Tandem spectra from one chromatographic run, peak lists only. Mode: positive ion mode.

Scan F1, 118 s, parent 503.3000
Peak m/z                Relative intensity (%)
-----------------------------------------------
123.0006                3
168.9923                4
255.0859                3
281.3180                4
286.1984                5
297.2310                4
303.1947                3
327.3068                4
371.2654                8
373.2614                11
383.1893                6
403.1857                4
405.0750                5
415.2513                7
429.3384                6
439.4006                4
443.2173                14
445.2820                5
457.3447                7
458.3206                5
459.2620                6
467.3328                4
468.2797                13
471.2516                3
484.7201                8
485.3360                56
486.2399                41
503.2996                100

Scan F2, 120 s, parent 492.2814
Peak m/z                Relative intensity (%)
-----------------------------------------------
111.1278                12
113.0752                19
115.0446                8
123.1066                22
137.1651                7
141.1135                10
153.1413                7
155.1212                7
157.1156                27
169.1540                7
171.1438                7
213.1197                8
215.1067                7
248.3104                11
362.3382                48
415.0494                11
417.3534                8
425.3874                9
429.3933                9
432.4028                37
439.3773                14
441.3058                7
447.2163                7
456.3813                7
457.2948                32
473.6788                28
474.3847                50
475.2689                100

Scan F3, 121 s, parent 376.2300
Peak m/z                Relative intensity (%)
-----------------------------------------------
97.0836                 11
99.0355                 36
101.1181                4
109.0913                4
111.0302                4
113.0777                9
115.1132                7
123.1039                6
125.1320                4
127.1410                3
138.9865                3
141.0989                6
157.0947                45
169.1488                7
171.0287                3
203.0738                3
215.1255                4
246.1385                4
288.1570                3
299.2375                5
301.2177                5
313.3392                4
316.1797                8
325.1507                3
331.2373                6
341.1461                38
358.3620                19
359.1868                100

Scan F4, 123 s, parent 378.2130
Peak m/z                Relative intensity (%)
-----------------------------------------------
97.0918                 64
99.0356                 97
101.1313                37
109.1353                18
111.1122                45
113.0473                42
115.1416                77
121.1254                15
123.0476                58
125.0885                19
131.1609                11
139.1694                30
141.0697                63
142.0939                31
157.1024                55
159.0214                16
181.1960                15
231.1015                17
248.1931                55
287.2610                16
295.2415                16
318.3356                13
327.1014                15
331.1673                11
343.2389                33
350.3882                13
360.3630                98
361.2981                100

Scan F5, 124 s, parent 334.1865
Peak m/z                Relative intensity (%)
-----------------------------------------------
83.1103                 4
97.0598                 35
99.1350                 22
113.1376                31
115.1257                20
125.1081                9
127.1349                7
137.1259                8
143.0944                4
149.0626                31
157.0379                18
167.1756                16
169.1794                34
171.1043                34
183.1577                7
192.9477                5
204.1920                15
207.0925                5
211.0703                5
215.1478                13
257.2185                8
271.1886                12
274.1973                9
292.2732                9
298.2164                6
299.0992                18
316.2832                61
317.1645                100

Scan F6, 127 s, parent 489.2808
Peak m/z                Relative intensity (%)
-----------------------------------------------
211.1740                6
283.1304                10
285.1928                8
297.0711                6
299.0488                10
315.0397                7
331.2489                7
359.1120                13
369.2164                8
373.1028                8
385.2325                6
391.2148                6
401.2254                23
412.3133                6
413.2132                7
415.1567                8
425.3130                8
429.1311                11
431.2653                24
436.4882                7
445.2474                15
453.4028                12
454.3372                19
470.5139                7
471.3048                100
472.2477                72
477.8418                6
480.8144                80

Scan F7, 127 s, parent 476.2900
Peak m/z                Relative intensity (%)
-----------------------------------------------
99.0702                 5
109.1334                3
111.1393                5
113.0848                8
123.1277                8
137.0735                4
139.1146                4
141.1165                4
153.0779                3
157.0827                7
169.1020                4
171.1952                4
181.1190                4
197.0793                3
215.1236                3
255.1836                3
329.1436                3
345.2328                4
346.2759                11
399.1791                8
401.2163                3
413.2823                5
416.3812                4
425.4053                4
441.1316                21
457.3549                5
458.3621                17
459.2421                100

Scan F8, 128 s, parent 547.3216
Peak m/z                Relative intensity (%)
-----------------------------------------------
286.1656                7
302.9946                10
341.1491                7
357.2613                9
359.1917                8
361.1740                9
373.2156                7
403.0680                7
417.2200                36
443.3464                7
447.3521                9
449.1638                14
459.3857                23
470.3375                11
471.3541                9
473.2913                15
485.6719                11
487.3371                25
489.3445                33
501.3757                8
503.2860                14
511.2351                14
512.2729                33
528.6744                12
529.4030                100
530.3641                72
532.6555                7
538.7769                8

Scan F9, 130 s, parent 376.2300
Peak m/z                Relative intensity (%)
-----------------------------------------------
97.0488                 9
99.0087                 25
101.0763                4
109.1147                4
111.0644                5
112.9595                8
115.0626                5
123.0485                5
125.1648                3
141.0862                6
153.0645                3
157.0282                52
169.0843                6
171.1842                3
211.0927                3
227.2073                3
229.1845                3
299.1883                7
301.1471                3
313.1707                3
316.2628                3
325.1750                3
331.1884                3
340.2367                3
341.1303                34
358.2664                17
359.1471                100
376.2259                18

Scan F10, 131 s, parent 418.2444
Peak m/z                Relative intensity (%)
-----------------------------------------------
99.1225                 6
127.1525                6
158.1943                5
170.2198                4
179.1456                4
227.0487                6
229.0593                4
235.2416                4
271.2772                5
275.1054                10
277.2268                6
289.0589                6
291.1537                9
305.3216                6
319.1907                4
331.3824                12
342.2892                9
359.2210                24
361.2478                13
363.3986                5
373.2755                13
374.2407                5
375.4291                10
377.3182                6
383.2657                12
384.2820                12
401.3270                100
402.3245                53

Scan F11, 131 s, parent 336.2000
Peak m/z                Relative intensity (%)
-----------------------------------------------
85.0805                 4
97.0961                 4
101.0795                8
113.1441                4
115.0793                8
123.1390                7
131.0807                6
137.1792                4
138.0924                3
141.0919                4
157.0713                3
164.1840                4
173.0722                3
204.1882                7
206.1225                3
222.1653                8
248.2263                4
276.3177                5
277.2754                4
278.2667                8
290.1961                6
291.0384                3
294.2257                3
300.3086                5
301.2166                8
318.3024                71
319.2013                36
336.2035                100

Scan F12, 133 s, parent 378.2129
Peak m/z                Relative intensity (%)
-----------------------------------------------
85.1077                 9
97.1266                 50
99.0300                 59
101.0943                32
109.1357                13
111.1227                21
113.0719                43
115.0294                65
123.0262                19
127.0996                7
135.0603                11
137.0873                9
139.1734                17
141.0331                33
142.1734                11
155.0256                6
157.1060                47
159.1091                19
171.0911                12
191.1721                9
248.1625                22
280.2442                7
313.1596                9
318.2298                19
333.3155                7
343.1606                22
360.2099                42
361.2206                100

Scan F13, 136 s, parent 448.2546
Peak m/z                Relative intensity (%)
-----------------------------------------------
97.1133                 18
99.0569                 19
101.0642                6
109.1405                14
111.0531                10
113.1259                11
115.0838                18
123.0877                14
127.0941                6
137.0297                7
141.1312                12
157.0904                14
169.0382                26
171.1100                6
181.1551                6
187.1191                10
204.1396                8
229.1385                6
318.1829                34
371.2730                19
381.2223                7
385.2058                10
388.2636                8
397.3304                6
403.1370                12
413.2389                33
430.2130                32
431.1778                100

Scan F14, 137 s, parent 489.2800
Peak m/z                Relative intensity (%)
-----------------------------------------------
123.1410                5
255.1840                9
269.1709                7
283.2378                6
299.0898                5
303.1207                7
329.2851                7
357.1761                5
359.0972                18
369.3390                10
373.2253                5
383.3195                5
389.2781                8
397.2940                6
401.3236                19
412.1404                8
427.4786                5
429.3028                17
431.2821                8
433.2245                6
443.1964                20
444.4022                9
445.3562                12
453.4285                18
454.3019                8
471.3258                100
472.3416                70
480.7641                54

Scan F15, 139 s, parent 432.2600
Peak m/z                Relative intensity (%)
-----------------------------------------------
111.1144                4
113.0338                7
123.1017                4
127.0628                3
139.1405                2
153.1685                3
157.0377                5
169.1397                2
171.1748                4
195.1112                2
302.1967                6
355.2382                5
357.1550                3
369.3171                4
381.2855                6
387.2755                4
397.2292                16
414.4439                9
415.2761                100

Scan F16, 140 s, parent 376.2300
Peak m/z                Relative intensity (%)
-----------------------------------------------
97.0693                 13
99.0528                 33
101.1306                4
109.1277                4
111.1451                6
113.0167                9
115.1056                6
123.0354                7
125.0860                5
127.1426                4
139.0637                4
140.9178                6
157.0361                54
169.0890                10
171.1093                3
203.2087                3
246.0885                5
271.1659                3
299.1631                8
301.1422                5
313.2231                7
316.2588                4
325.1419                3
331.2376                6
341.0648                36
358.2189                21
359.1565                100
359.9904                3

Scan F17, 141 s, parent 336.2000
Peak m/z                Relative intensity (%)
-----------------------------------------------
97.0582                 11
99.0742                 9
109.1249                4
111.1395                4
113.0476                6
115.1498                8
123.0936                9
131.0849                6
137.1272                4
141.0739                4
157.1518                4
173.1646                3
178.1743                4
187.1918                3
204.1562                3
218.1752                4
221.1395                3
222.1888                9
248.2334                4
276.2860                9
278.2472                11
285.2945                5
290.3477                7
294.3127                6
300.2831                8
301.2441                11
318.2227                100
319.1632                39

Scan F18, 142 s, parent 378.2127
Peak m/z                Relative intensity (%)
-----------------------------------------------
93.1287                 18
97.0556                 51
99.0068                 76
101.0073                55
111.1007                29
113.0767                37
115.1336                74
123.0512                43
125.1565                11
141.0771                36
142.0736                21
151.1034                13
157.0544                48
160.0895                13
168.9902                13
171.1915                14
181.0726                20
191.2335                12
230.9434                26
248.1978                55
290.1033                13
311.1057                13
318.2382                16
319.2234                14
332.1765                11
343.1837                21
360.4077                100
361.1736                97

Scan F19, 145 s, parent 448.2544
Peak m/z                Relative intensity (%)
-----------------------------------------------
97.0804                 12
99.0731                 15
109.0717                14
111.0569                9
113.1503                14
115.0942                15
123.0878                14
125.1346                8
137.0834                5
141.0856                12
153.1253                7
157.1236                14
164.9744                5
169.0693                25
187.0854                11
204.1963                8
243.1405                7
301.2478                5
318.1855                38
371.2701                10
381.3206                6
385.2439                6
397.2364                6
403.2227                5
413.2613                27
429.3991                7
430.3612                34
431.2359                100

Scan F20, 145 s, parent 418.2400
Peak m/z                Relative intensity (%)
-----------------------------------------------
97.0753                 5
99.1157                 12
109.1368                3
111.1333                5
113.0598                7
115.1389                3
123.1523                4
127.1318                4
137.0677                3
139.1720                4
141.1414                3
157.1421                8
167.2095                3
169.0582                6
171.0008                5
179.0797                2
185.1682                3
211.1602                3
288.1769                3
323.2235                3
341.2282                12
355.2053                6
358.3453                5
373.2496                5
382.2530                5
383.2334                24
400.2408                27
401.1985                100

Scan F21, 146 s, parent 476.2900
Peak m/z                Relative intensity (%)
-----------------------------------------------
99.0613                 5
111.0142                4
113.0404                8
123.0528                10
125.0842                2
139.0882                4
141.0798                4
153.1303                2
157.0830                9
169.1104                4
171.1906                4
181.1132                5
213.0316                2
215.2412                3
303.1678                3
346.2993                10
399.2450                11
409.3271                3
413.2587                4
416.3135                3
420.4647                2
425.4427                3
429.3008                3
431.3248                4
441.3050                22
457.3405                8
458.2742                15
459.2520                100

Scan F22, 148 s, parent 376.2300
Peak m/z                Relative intensity (%)
-----------------------------------------------
97.0607                 12
98.9972                 40
101.0928                3
111.0575                7
113.0352                10
115.1097                8
121.0319                3
123.0317                8
125.0989                5
127.1169                3
137.0996                3
141.1390                7
142.9857                3
151.0500                3
153.0933                3
157.0241                54
169.0316                7
183.1638                4
246.1785                4
299.0708                5
301.1700                6
313.2355                3
316.3062                3
325.2675                3
331.1735                4
341.1772                31
358.1396                21
359.1302                100

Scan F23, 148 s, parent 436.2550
Peak m/z                Relative intensity (%)
-----------------------------------------------
97.0733                 20
99.0563                 39
101.0986                18
111.0106                14
113.1018                28
115.0960                18
121.1434                10
123.1434                15
139.1366                9
141.1238                17
157.0377                43
171.1889                12
270.9437                8
306.1345                12
373.2209                19
376.2822                23
377.1765                10
379.1920                9
380.1357                14
385.2142                8
390.3501                10
391.2600                10
400.4265                18
401.3086                28
417.3116                29
418.2759                100
419.1866                84
436.2576                93

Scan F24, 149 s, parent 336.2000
Peak m/z                Relative intensity (%)
-----------------------------------------------
97.0648                 63
101.0595                68
115.0750                66
118.1371                37
155.0351                37
164.1067                62
173.0457                43
187.1715                37
204.1372                47
213.8326                35
222.1470                49
285.0045                34
318.1717                41
318.2104                100

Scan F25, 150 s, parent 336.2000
Peak m/z                Relative intensity (%)
-----------------------------------------------
97.0558                 16
99.0971                 10
100.9780                9
113.0819                4
115.1085                10
125.1249                6
131.0979                4
138.1807                3
155.1091                4
164.1492                5
171.1269                5
181.1843                3
185.2226                4
203.2314                4
204.2408                4
206.2223                5
218.2273                4
220.0286                5
222.2047                6
248.2656                5
276.0917                16
278.3449                5
279.2184                4
285.1509                5
290.2160                6
301.2543                8
318.2342                100
319.1665                34

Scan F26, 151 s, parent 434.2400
Peak m/z                Relative intensity (%)
-----------------------------------------------
97.1163                 11
99.0725                 25
101.0290                7
109.0961                9
111.1147                9
113.0491                13
115.1465                11
123.0580                12
125.0958                9
127.0368                8
137.1014                6
139.1394                9
141.1336                12
153.0281                6
155.0850                6
157.0568                20
169.1166                13
173.1503                5
214.9533                8
243.1705                7
304.1969                10
357.1917                8
371.2691                5
383.2317                9
399.2696                30
415.3530                9
416.3789                54
417.1846                100

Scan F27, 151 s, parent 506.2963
Peak m/z                Relative intensity (%)
-----------------------------------------------
99.0338                 15
111.1067                26
115.0702                23
123.0645                43
125.1130                9
127.0646                13
137.1710                16
141.1348                9
153.1778                9
155.0970                8
157.0541                42
169.1984                19
171.0399                18
241.2372                8
243.2491                8
287.2659                10
318.3123                9
333.2794                8
376.3109                41
431.2928                16
443.3316                24
446.3844                11
448.3457                9
455.3764                21
471.2634                78
487.3645                17
488.3475                83
489.2897                100

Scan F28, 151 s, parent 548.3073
Peak m/z                Relative intensity (%)
-----------------------------------------------
123.0510                25
137.0885                9
141.1761                7
153.0014                8
157.0826                15
169.1610                12
171.2188                9
181.1354                10
183.0271                6
215.1695                8
232.2299                9
271.2473                6
341.2767                9
357.1470                9
375.1693                43
418.2924                20
471.2491                16
473.3358                17
488.2996                15
490.2762                10
495.2270                6
497.4316                13
512.4269                6
513.3794                58
530.2437                57
531.2850                100
540.0269                10
542.3790                6

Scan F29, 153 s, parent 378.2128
Peak m/z                Relative intensity (%)
-----------------------------------------------
85.0731                 12
95.1201                 14
97.1173                 51
99.0747                 96
111.1506                51
113.1116                56
117.1225                23
121.1543                13
123.1368                56
131.0711                11
139.1721                25
151.1721                15
153.0182                9
157.1460                76
191.1497                18
221.1091                10
231.1260                25
248.2540                68
311.1782                28
313.3163                9
318.1900                60
319.2378                12
320.2241                18
331.3019                14
332.3745                14
343.0002                16
360.1726                97
361.2759                100

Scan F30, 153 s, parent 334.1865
Peak m/z                Relative intensity (%)
-----------------------------------------------
97.1271                 34
99.0535                 17
101.1386                34
109.1113                14
113.0984                14
123.1514                15
125.0894                6
131.0283                7
141.0658                12
149.0189                26
155.1020                13
157.0558                20
167.1039                17
169.0742                30
171.1007                22
187.1296                7
193.0805                6
203.0982                9
220.2401                9
239.2663                7
257.1683                9
271.3064                6
274.2390                10
276.2018                6
277.2402                6
298.9884                10
316.3448                73
317.1910                100

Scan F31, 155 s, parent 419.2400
Peak m/z                Relative intensity (%)
-----------------------------------------------
99.0770                 2
123.0424                3
163.1038                2
179.0562                3
193.1423                3
219.1581                2
230.9884                2
233.0244                3
249.2007                3
261.0285                3
275.1410                5
289.3046                3
291.1595                4
293.2203                3
299.1695                3
305.2227                6
331.2975                4
359.1280                17
361.1400                6
373.2190                3
374.6557                2
375.3699                3
377.2717                4
383.3379                3
384.2234                7
401.2452                37
402.2891                17
419.2417                100

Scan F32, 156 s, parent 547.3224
Peak m/z                Relative intensity (%)
-----------------------------------------------
265.1937                6
319.1589                4
341.2885                4
357.1087                6
359.2666                7
362.3369                5
377.1660                5
415.0988                5
417.3027                27
433.1610                6
447.2603                6
459.3576                9
462.3520                4
465.2136                6
471.2609                5
473.2500                8
483.3188                4
487.2276                27
489.2114                15
501.1779                8
503.1787                7
511.2335                12
512.2234                12
515.2280                5
529.2184                32
530.2177                40
538.9001                7
547.3249                100

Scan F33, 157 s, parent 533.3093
Peak m/z                Relative intensity (%)
-----------------------------------------------
255.0572                14
271.2293                15
289.3102                11
311.1733                11
343.2987                22
360.1858                13
375.2221                14
403.3245                60
419.2543                18
433.3142                13
445.2852                20
451.1011                16
456.4241                17
457.3987                12
458.4518                10
459.2956                20
472.7081                12
473.3501                46
475.2763                33
487.1874                16
489.3041                19
497.4241                13
498.3471                37
503.2778                15
515.3417                81
516.2923                93
524.9296                100
527.4592                20

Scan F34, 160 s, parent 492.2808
Peak m/z                Relative intensity (%)
-----------------------------------------------
99.0846                 9
111.1466                12
113.0869                19
115.0648                8
125.0681                9
127.0178                8
141.0538                13
157.1644                17
167.0209                7
169.1226                11
215.2440                7
248.2090                15
273.1499                8
362.1602                47
378.3735                9
404.3293                9
415.2411                7
417.2822                9
425.2555                8
429.3266                11
432.1039                24
448.3749                10
456.3569                8
457.1922                32
473.4726                8
474.3401                30
475.2712                100
483.2944                14

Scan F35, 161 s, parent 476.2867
Peak m/z                Relative intensity (%)
-----------------------------------------------
123.1421                9
157.1524                8
277.0801                7
291.1273                6
305.2254                6
307.2522                7
319.2452                9
337.2275                7
346.3642                8
347.2862                14
361.2532                8
363.2192                12
375.3550                6
377.3039                7
389.2631                7
395.2188                6
399.3432                6
403.2566                12
415.3823                10
417.1507                44
419.2899                17
431.2901                6
433.2997                11
441.5064                7
442.3308                12
459.2077                97
460.2372                100
468.4468                7

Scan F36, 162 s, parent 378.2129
Peak m/z                Relative intensity (%)
-----------------------------------------------
85.0265                 7
97.1244                 45
99.0515                 46
101.0252                19
111.0715                19
113.0511                28
115.0822                27
123.0352                18
125.1241                8
129.1719                6
137.1300                8
141.1268                24
155.0034                8
157.1805                36
159.1986                8
171.1147                14
191.2126                9
231.1471                10
243.0172                8
248.1000                17
290.2232                7
318.1534                12
320.2429                7
343.0490                22
360.2329                69
361.2342                53
369.2840                11
378.2094                100

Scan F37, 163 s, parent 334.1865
Peak m/z                Relative intensity (%)
-----------------------------------------------
97.1066                 27
99.1102                 22
101.0978                48
109.1492                18
111.1133                11
115.0717                26
123.1483                13
126.9625                9
131.0286                16
141.1268                9
148.9189                27
153.0723                7
155.1675                14
157.0833                37
165.1513                12
167.1392                20
169.0588                29
171.1201                38
212.2081                10
215.2195                36
257.0907                22
274.2061                31
276.1947                10
281.2115                9
289.1247                12
299.1766                26
316.2354                62
317.1602                100

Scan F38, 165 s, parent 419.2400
Peak m/z                Relative intensity (%)
-----------------------------------------------
123.0847                9
127.1674                11
165.0879                5
195.1338                7
249.0674                10
275.1187                11
289.1271                7
293.1995                13
303.2308                6
305.1166                7
315.0980                8
319.0914                11
331.1900                10
342.2754                6
345.2883                11
347.0797                6
355.2496                6
356.2545                6
357.2289                8
359.1739                37
360.3733                6
361.2913                20
373.3540                17
375.0826                14
383.3204                6
384.2412                7
401.2162                100
402.1918                57

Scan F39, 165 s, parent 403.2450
Peak m/z                Relative intensity (%)
-----------------------------------------------
99.0443                 64
113.0607                57
114.9259                44
123.0412                48
137.0582                61
181.0827                75
197.0789                75
197.1289                42
255.1199                100
281.1448                35
283.2630                66
299.7731                46
308.3033                43
385.2409                61

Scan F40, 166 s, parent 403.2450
Peak m/z                Relative intensity (%)
-----------------------------------------------
137.1728                8
175.0925                7
179.0549                10
197.1114                7
199.2229                7
255.1881                10
263.1765                10
271.1906                16
273.1863                9
283.2393                13
283.9572                7
289.1750                10
303.1801                7
305.1948                13
315.2363                13
321.0752                13
326.1227                15
329.1503                21
343.1380                30
345.1702                10
357.2903                16
359.2371                13
361.3066                6
367.2326                19
368.2474                20
375.3547                7
385.2595                100
386.2357                75

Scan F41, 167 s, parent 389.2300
Peak m/z                Relative intensity (%)
-----------------------------------------------
161.1595                2
177.1272                3
195.1588                2
203.2367                3
229.2198                3
255.0953                3
259.1047                3
269.2272                2
277.2103                3
279.1646                3
285.3111                2
289.1217                3
301.0458                5
307.1607                3
325.1697                3
329.2219                11
330.1084                2
331.1980                8
343.3462                5
344.3223                5
345.2081                10
347.2671                4
353.3713                5
354.3156                4
361.2785                4
371.1804                51
372.2836                58
389.2257                100

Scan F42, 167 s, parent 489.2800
Peak m/z                Relative intensity (%)
-----------------------------------------------
255.2023                4
269.1887                5
271.1048                4
283.2204                4
285.0899                5
301.2009                3
329.2142                5
343.0840                4
357.0876                4
359.1213                8
369.2319                4
375.2935                4
377.1364                4
401.1569                10
412.1997                5
427.0756                4
429.2243                13
431.2365                9
443.3521                5
453.3721                5
454.2985                6
471.2009                41
472.3295                36
477.7768                4
480.7589                54
481.5287                6
483.6743                4
489.2744                100

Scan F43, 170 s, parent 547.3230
Peak m/z                Relative intensity (%)
-----------------------------------------------
300.7700                9
319.2014                8
341.3481                13
351.2446                10
357.2899                10
359.2112                8
371.2978                10
415.2954                12
417.3102                41
427.2711                9
433.3134                12
447.3431                11
448.6989                16
459.2515                15
465.1659                8
471.2403                11
473.4263                11
475.2809                9
485.3680                16
487.1649                46
489.3200                23
501.3648                11
503.3781                8
512.4163                24
528.6577                14
529.3378                100
530.3530                72
538.6411                20

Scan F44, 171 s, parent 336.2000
Peak m/z                Relative intensity (%)
-----------------------------------------------
97.1297                 9
99.1091                 9
101.0272                9
109.1388                6
113.1300                5
123.1197                11
131.0403                7
139.0164                4
155.0569                7
157.1666                6
164.2110                4
169.1533                4
179.2113                5
204.2253                8
222.1223                15
227.1646                4
235.1793                6
248.2473                11
258.2462                6
274.3176                4
276.2127                13
278.2733                11
291.3064                5
292.2616                7
300.3169                9
301.1845                9
318.2093                100
319.2512                38

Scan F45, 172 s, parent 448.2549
Peak m/z                Relative intensity (%)
-----------------------------------------------
97.1252                 11
99.0594                 15
101.1224                7
109.1207                9
111.1441                9
113.1313                13
115.0771                16
123.0553                17
125.0131                7
127.0744                6
141.0790                11
157.0530                15
169.1730                29
171.0850                7
183.0983                6
187.1696                6
204.0323                11
301.2151                6
318.2594                32
371.1877                17
385.1924                9
388.2755                8
403.2954                9
413.2528                30
429.4038                8
430.4150                34
431.2887                100
448.2582                32

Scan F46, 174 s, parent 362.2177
Peak m/z                Relative intensity (%)
-----------------------------------------------
83.1036                 4
97.1215                 13
101.0707                13
111.0676                9
113.0853                17
115.1469                9
121.1562                3
123.1077                11
141.0580                4
151.1386                5
153.1755                3
157.2066                14
169.1385                3
171.1316                3
179.0483                3
181.1690                3
187.1909                3
189.1957                3
250.0683                3
295.2144                3
299.1913                3
302.3399                4
314.1405                4
317.2209                8
318.2098                5
327.1588                8
344.3283                23
345.2022                100

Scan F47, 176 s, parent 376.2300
Peak m/z                Relative intensity (%)
-----------------------------------------------
97.0698                 9
99.0264                 33
101.1074                4
109.1244                4
111.1128                9
113.1246                10
115.1239                10
123.1338                6
125.0560                5
141.0954                4
153.0947                4
157.0260                45
169.0748                8
171.0671                5
213.1244                4
215.0564                4
227.1163                4
246.2097                3
299.0871                6
301.1650                6
313.2687                6
316.2302                4
318.2248                3
331.2488                6
340.4153                7
341.2528                38
358.3039                29
359.1424                100

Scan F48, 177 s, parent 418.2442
Peak m/z                Relative intensity (%)
-----------------------------------------------
123.1266                14
127.1552                8
185.2103                6
243.2173                7
249.2104                5
271.1168                7
275.2214                10
287.1750                8
289.1680                6
291.0444                6
293.2253                6
299.2212                5
315.2124                5
319.1627                6
331.3354                8
347.3192                5
359.3124                22
361.2668                12
363.2241                7
366.3465                9
373.3580                9
375.3771                6
383.2100                13
384.2723                19
391.3892                5
400.4351                6
401.2798                100
402.3275                59

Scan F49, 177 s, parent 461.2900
Peak m/z                Relative intensity (%)
-----------------------------------------------
99.0537                 6
123.0714                10
255.0279                14
255.8550                6
263.0528                9
269.1360                11
313.2162                6
329.2077                13
331.2857                10
341.2153                6
345.0701                6
370.9193                6
373.2884                6
379.1546                7
384.1902                6
385.1819                7
387.0903                8
399.2003                6
401.2854                19
403.2437                21
415.2346                12
416.2762                9
417.1202                11
425.2142                15
426.1955                22
443.2921                100
444.2979                100
452.9263                5

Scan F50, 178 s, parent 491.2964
Peak m/z                Relative intensity (%)
-----------------------------------------------
109.1055                15
111.1274                16
113.1173                26
115.0970                17
123.0403                41
139.0723                13
141.1234                19
145.1240                10
155.0968                10
157.1725                32
169.2007                11
195.1585                10
243.1603                10
248.2626                19
285.1663                19
319.2352                10
362.3053                66
404.3246                15
417.3038                10
425.4206                15
429.2949                10
432.1842                43
446.6540                10
456.4729                18
457.3300                63
473.7748                22
474.3890                96
475.3428                100

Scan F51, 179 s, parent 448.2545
Peak m/z                Relative intensity (%)
-----------------------------------------------
97.0855                 12
99.0269                 16
101.0831                8
111.1193                7
113.0579                16
115.1093                13
123.0588                13
125.1194                11
139.0935                6
141.1623                8
157.1098                11
169.0242                30
171.1930                6
187.0964                10
204.1676                11
243.1888                7
301.1925                6
318.2358                35
371.2666                15
381.2790                8
385.3224                9
388.2991                7
397.3087                7
403.3737                7
412.4555                7
413.2510                28
430.4451                34
431.2553                100

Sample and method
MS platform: LTQ Velos ETD
Study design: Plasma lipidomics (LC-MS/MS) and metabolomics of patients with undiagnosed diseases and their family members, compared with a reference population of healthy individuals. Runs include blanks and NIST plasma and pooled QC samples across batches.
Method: LC-MS/MS lipidomics, positive mode
Run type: blank
Study: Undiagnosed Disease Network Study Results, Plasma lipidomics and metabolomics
